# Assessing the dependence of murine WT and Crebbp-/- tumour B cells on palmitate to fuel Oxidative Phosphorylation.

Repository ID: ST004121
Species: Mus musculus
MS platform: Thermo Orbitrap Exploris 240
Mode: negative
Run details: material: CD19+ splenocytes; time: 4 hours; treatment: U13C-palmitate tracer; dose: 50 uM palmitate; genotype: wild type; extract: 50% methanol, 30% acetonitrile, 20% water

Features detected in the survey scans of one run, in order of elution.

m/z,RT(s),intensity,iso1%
399.870,895,6.8e4,-
429.847,895,6.5e4,-
470.837,895,5.2e4,-
673.765,895,5.1e4,-
522.806,895,4.7e4,-
611.956,895,4.6e4,-
346.888,895,4.5e4,-
860.701,895,4.4e4,-
476.837,895,3.9e4,-
352.862,895,3.8e4,-
376.865,896,1.6e5,-
505.834,896,1.1e5,-
449.843,896,1.1e5,-
556.806,896,1.0e5,-
409.867,896,1.0e5,-
609.788,896,9.8e4,-
538.821,896,9.2e4,-
503.823,896,9.2e4,-
629.784,896,8.9e4,-
576.802,896,8.4e4,-
462.849,896,8.2e4,-
515.831,896,8.0e4,-
419.866,896,7.4e4,-
452.852,896,7.2e4,-
577.803,896,7.1e4,-
366.884,896,7.1e4,-
715.753,896,7.0e4,51
333.898,896,6.9e4,-
661.771,896,6.9e4,-
74.991,896,6.8e4,-
373.885,896,6.4e4,-
355.873,896,6.1e4,-
821.718,896,5.5e4,-
735.749,896,5.0e4,-
726.747,896,4.9e4,-
808.725,896,4.7e4,-
439.863,896,4.7e4,-
644.785,896,4.4e4,-
727.760,896,3.8e4,-
73.030,897,4.1e5,-
641.776,897,1.5e5,-
694.758,897,8.2e4,-
747.740,897,8.2e4,-
485.838,897,7.5e4,-
591.803,897,7.3e4,-
621.796,897,7.0e4,-
662.771,897,6.7e4,-
714.754,897,6.6e4,-
664.781,897,6.4e4,-
555.807,897,6.4e4,-
682.766,897,5.6e4,-
674.778,897,4.3e4,-
331.894,897,3.9e4,-
74.025,898,1.5e5,-
558.817,898,7.5e4,-
611.799,898,5.8e4,-
103.040,898,3.2e4,-
71.014,899,7.5e4,-
895.701,899,3.5e4,-
96.988,900,5.3e5,-
747.788,900,5.0e4,-
702.759,900,4.6e4,-
817.732,901,6.1e4,-
640.791,901,4.9e4,-
286.010,901,4.7e4,-
145.983,902,3.7e5,-
808.756,902,8.5e4,-
788.734,902,5.5e4,-
203.082,903,4.5e5,-
74.025,903,1.6e5,-
165.058,903,1.1e5,-
100.987,903,1.1e5,-
725.107,903,6.4e4,-
290.029,904,6.4e4,-
440.885,905,3.5e5,-
400.847,905,2.3e5,-
844.076,905,1.2e5,-
73.726,905,7.3e4,-
187.955,906,2.7e5,-
800.770,906,2.2e5,-
754.417,906,1.9e5,-
222.915,906,1.9e5,-
830.736,906,1.8e5,-
286.990,906,1.3e5,-
93.001,906,1.1e5,-
264.908,906,1.0e5,-
860.714,906,9.2e4,-
207.953,907,3.8e5,-
408.883,907,2.6e5,-
354.892,907,2.1e5,-
224.916,907,1.9e5,-
268.963,907,1.5e5,-
372.893,907,1.5e5,-
162.954,907,1.5e5,-
146.980,907,1.1e5,-
653.794,907,9.2e4,-
180.926,908,3.3e5,-
895.369,908,3.0e5,-
738.112,908,3.0e5,-
860.380,908,2.7e5,-
878.209,908,2.5e5,-
73.726,908,1.7e5,-
720.766,908,1.6e5,-
74.962,908,1.6e5,-
458.827,908,1.3e5,-
188.956,908,1.2e5,-
768.084,908,1.2e5,-
626.128,908,1.2e5,-
171.960,908,1.2e5,-
328.879,908,1.1e5,-
228.884,908,1.1e5,-
81.991,908,1.0e5,-
877.707,908,6.7e5,-
416.899,908,5.8e5,-
739.259,908,5.3e5,-
873.378,908,4.9e5,-
838.056,908,4.1e5,-
580.312,908,4.0e5,93
335.398,908,3.9e5,-
825.227,908,3.6e5,-
822.752,908,3.2e5,-
256.927,908,3.0e5,-
181.009,908,2.8e5,-
754.751,908,2.8e5,-
124.002,908,2.8e5,-
82.975,908,2.7e5,-
82.974,908,2.6e5,-
253.927,908,2.6e5,-
845.223,908,2.6e5,-
293.920,908,2.5e5,-
689.452,908,2.4e5,-
208.954,908,2.4e5,-
668.785,908,2.3e5,-
886.725,908,1.9e5,-
702.790,908,1.8e5,-
352.862,908,1.7e5,-
586.817,908,1.3e5,-
697.280,908,1.3e5,-
676.112,908,1.2e5,-
874.046,908,1.2e5,-
814.235,908,1.2e5,-
226.987,908,8.9e4,-
758.753,909,7.2e5,18
376.907,909,7.0e5,-
613.298,909,6.8e5,-
560.316,909,6.3e5,-
633.294,909,6.3e5,-
242.948,909,6.2e5,-
686.276,909,6.1e5,71
356.904,909,6.1e5,-
568.832,909,6.0e5,-
719.263,909,5.8e5,-
855.725,909,5.5e5,-
716.788,909,5.3e5,-
91.637,909,4.8e5,-
746.755,909,4.6e5,-
813.734,909,4.3e5,-
315.402,909,3.9e5,-
537.832,909,3.6e5,-
454.352,909,3.5e5,60
303.909,909,3.4e5,-
774.749,909,3.3e5,-
482.871,909,3.2e5,-
727.779,909,3.1e5,-
190.955,909,3.1e5,-
420.864,909,3.1e5,-
100.217,909,3.0e5,-
750.262,909,3.0e5,-
711.434,909,2.8e5,-
168.962,909,2.8e5,-
83.724,909,2.7e5,-
387.878,909,2.7e5,-
767.748,909,2.6e5,-
730.785,909,2.5e5,-
226.929,909,2.5e5,-
747.788,909,2.4e5,-
71.011,909,2.4e5,-
183.984,909,2.4e5,-
359.891,909,2.3e5,-
362.891,909,2.3e5,-
775.416,909,2.2e5,-
789.780,909,2.1e5,-
165.973,909,2.0e5,-
73.976,909,2.0e5,-
388.887,909,2.0e5,-
246.898,909,1.9e5,-
719.095,909,1.9e5,-
644.298,909,1.8e5,-
392.855,909,1.7e5,-
76.198,909,1.7e5,-
803.403,909,1.3e5,-
468.855,909,1.3e5,-
402.883,909,1.2e5,-
454.876,909,1.2e5,-
72.755,909,1.1e5,-
91.971,909,1.1e5,-
110.216,909,1.1e5,-
396.861,909,1.1e5,-
666.280,910,6.6e5,60
621.815,910,6.4e5,-
579.824,910,6.3e5,-
724.773,910,6.2e5,-
674.797,910,6.0e5,-
526.841,910,5.2e5,-
772.245,910,4.5e5,74
655.289,910,4.1e5,61
769.770,910,3.7e5,-
704.106,910,3.5e5,-
866.716,910,3.3e5,-
782.076,910,3.3e5,-
705.797,910,3.2e5,-
683.774,910,3.2e5,-
462.868,910,3.0e5,-
473.859,910,2.7e5,-
694.806,910,2.6e5,-
823.410,910,2.5e5,-
692.782,910,2.5e5,-
136.983,910,2.4e5,-
602.307,910,2.3e5,114
789.738,910,2.3e5,-
825.059,910,2.2e5,-
788.088,910,2.0e5,-
374.890,910,2.0e5,-
399.884,910,2.0e5,-
736.798,910,1.9e5,-
610.824,910,1.8e5,-
200.957,910,1.8e5,-
836.749,910,1.7e5,-
376.865,910,1.6e5,-
70.311,910,1.5e5,-
306.922,910,1.4e5,-
348.912,910,1.4e5,-
515.850,910,1.3e5,-
867.218,910,1.2e5,-
182.923,910,1.1e5,-
580.325,910,8.8e4,-
547.326,910,8.6e4,-
860.047,911,6.2e5,-
91.022,911,6.1e5,-
228.939,911,5.8e5,-
760.094,911,3.8e5,-
792.241,911,3.1e5,-
79.863,911,2.2e5,-
522.863,911,1.6e5,-
838.724,911,1.6e5,-
790.072,911,1.5e5,-
747.090,911,1.4e5,-
810.071,911,1.4e5,-
367.899,911,1.4e5,-
228.980,911,1.3e5,-
184.962,911,9.4e4,-
146.025,911,9.0e4,-
162.989,911,8.8e4,-
118.952,911,8.7e4,-
749.761,912,7.1e5,-
389.877,912,5.1e5,-
614.801,912,4.6e5,-
739.429,912,4.4e5,73
897.704,912,4.2e5,-
752.767,912,3.6e5,-
100.002,912,3.5e5,-
633.795,912,3.3e5,-
186.972,912,2.9e5,-
431.868,912,2.9e5,-
400.882,912,2.6e5,-
648.118,912,2.6e5,-
100.218,912,2.5e5,-
717.445,912,2.5e5,-
838.391,912,2.4e5,-
286.891,912,2.3e5,-
296.919,912,2.1e5,-
852.719,912,2.0e5,-
527.330,912,1.9e5,-
334.877,912,1.8e5,-
708.272,912,1.7e5,76
369.386,912,1.7e5,-
261.918,912,1.6e5,-
803.070,912,1.5e5,-
145.979,912,1.4e5,-
291.895,912,1.4e5,-
227.948,912,1.4e5,-
158.944,912,1.4e5,-
745.431,912,1.2e5,-
386.881,912,1.2e5,-
403.876,912,1.1e5,-
162.931,912,8.9e4,-
732.092,913,6.7e5,-
560.817,913,4.5e5,-
833.744,913,4.3e5,-
663.806,913,4.0e5,-
710.118,913,4.0e5,-
124.972,913,3.8e5,-
182.989,913,3.6e5,-
780.762,913,3.5e5,-
864.718,913,3.3e5,-
167.961,913,3.3e5,-
652.815,913,2.8e5,-
282.940,913,2.5e5,-
811.761,913,2.5e5,-
83.725,913,2.4e5,-
102.990,913,2.4e5,-
495.841,913,2.3e5,-
266.929,913,1.9e5,-
803.245,913,1.8e5,114
162.999,913,1.7e5,-
725.108,913,1.6e5,-
352.945,913,1.6e5,-
269.959,913,1.4e5,-
864.742,913,1.4e5,-
622.317,913,1.3e5,-
86.972,913,1.2e5,-
105.038,913,8.9e4,-
767.413,914,5.6e5,-
270.929,914,4.0e5,-
758.778,914,3.1e5,-
122.964,914,2.6e5,-
154.994,914,2.4e5,-
164.978,914,2.4e5,-
134.973,914,2.0e5,-
226.930,914,1.9e5,-
99.006,914,1.8e5,-
719.429,914,1.8e5,-
142.982,914,1.7e5,-
816.082,914,1.3e5,-
88.040,914,9.1e4,-
81.015,914,8.6e4,-
228.940,915,4.1e5,-
115.001,915,3.3e5,-
732.428,915,2.4e5,-
684.108,915,2.1e5,-
315.902,915,1.5e5,-
311.892,915,1.1e5,-
140.025,915,6.5e4,-
768.082,916,1.6e5,-
200.119,916,1.2e5,-
795.416,916,9.2e4,-
162.966,917,3.3e5,-
817.398,917,2.4e5,-
93.001,917,1.2e5,-
702.791,917,1.2e5,-
825.393,917,1.2e5,-
845.392,917,1.1e5,-
773.434,917,1.1e5,-
246.930,917,7.3e4,-
417.855,917,6.1e4,-
452.853,917,6.0e4,-
676.112,918,1.3e5,-
732.762,918,8.8e4,-
180.958,918,6.9e4,-
697.442,918,6.2e4,-
154.041,919,8.8e4,-
116.072,919,6.9e4,-
165.058,919,1.0e5,-
373.885,919,4.3e4,-
74.025,920,1.6e5,-
821.720,920,7.9e4,-
761.254,920,6.8e4,-
134.986,920,5.3e4,-
185.112,920,3.8e4,-
759.407,921,1.4e5,-
724.086,921,1.2e5,-
194.906,921,6.0e4,-
730.096,921,4.9e4,-
726.748,922,2.6e5,-
688.764,922,1.4e5,-
794.728,922,1.2e5,-
715.756,922,9.7e4,-
808.061,922,9.6e4,-
737.416,922,9.3e4,-
865.372,922,9.2e4,-
843.381,922,8.6e4,-
757.749,922,7.7e4,-
727.249,922,6.4e4,-
752.079,922,5.9e4,-
641.281,922,4.9e4,107
556.806,922,3.4e4,-
795.062,922,3.3e4,-
673.766,923,4.2e5,17
620.784,923,4.0e5,15
693.761,923,2.9e5,28
640.779,923,2.8e5,19
779.730,923,2.0e5,-
587.797,923,2.0e5,-
746.743,923,2.0e5,24
832.713,923,1.6e5,-
662.774,923,1.5e5,-
799.725,923,1.3e5,-
609.792,923,1.1e5,-
822.724,923,9.2e4,-
852.708,923,9.1e4,-
168.057,923,7.0e4,-
674.268,923,6.9e4,102
835.375,923,6.7e4,-
651.783,923,6.7e4,-
704.766,923,6.0e4,-
885.694,923,5.7e4,-
829.708,923,5.2e4,192
83.014,923,4.5e4,-
503.823,923,4.4e4,-
355.873,924,6.1e5,8
